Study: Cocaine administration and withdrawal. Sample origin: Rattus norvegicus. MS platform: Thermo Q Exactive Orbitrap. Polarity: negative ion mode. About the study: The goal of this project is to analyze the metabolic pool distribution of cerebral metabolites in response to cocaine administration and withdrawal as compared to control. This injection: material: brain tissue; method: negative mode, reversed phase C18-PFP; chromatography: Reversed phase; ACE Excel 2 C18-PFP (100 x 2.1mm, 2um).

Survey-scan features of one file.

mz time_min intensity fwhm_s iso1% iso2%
956.4 5.24 6.3e3 4 - -
935.2 5.24 6.1e3 4 - -
317.3 5.25 3.0e4 2 - -
569.4 5.25 3.0e4 2 - -
659.6 5.25 2.8e4 3 - -
448.5 5.25 2.5e4 4 - -
500.2 5.25 2.2e4 4 - -
890.2 5.25 2.2e4 3 88 -
810.6 5.25 2.1e4 5 - -
564.4 5.25 2.0e4 2 - -
604.6 5.25 1.7e4 3 - -
343.3 5.25 1.5e4 5 - -
961.8 5.25 1.5e4 5 - -
953.3 5.25 1.4e4 2 - -
361.2 5.25 1.3e4 4 - -
366.1 5.25 1.3e4 3 - -
708.7 5.25 1.3e4 2 - -
605.6 5.25 1.1e4 4 - -
753.9 5.25 1.1e4 4 - -
585.4 5.25 1.0e4 4 - -
328.4 5.25 1.0e4 3 - -
884.2 5.25 9.6e3 3 - -
598.8 5.25 9.4e3 3 - -
515.3 5.25 8.8e3 4 - -
734.4 5.25 8.3e3 2 - -
390.3 5.25 7.4e3 5 - -
578.4 5.25 6.9e3 6 - -
875.5 5.26 3.6e4 4 - -
940.9 5.26 2.3e4 3 - -
321.3 5.26 2.3e4 4 - -
921.9 5.26 1.6e4 3 - -
409.3 5.26 1.5e4 2 - -
986.5 5.26 1.3e4 3 67 -
517.4 5.26 1.2e4 2 - -
926.1 5.26 1.1e4 4 - -
754.5 5.26 1.1e4 3 - -
970.3 5.26 1.1e4 4 - -
947.0 5.26 1.0e4 2 - -
231.2 5.26 1.0e4 5 - -
460.5 5.26 1.0e4 4 - -
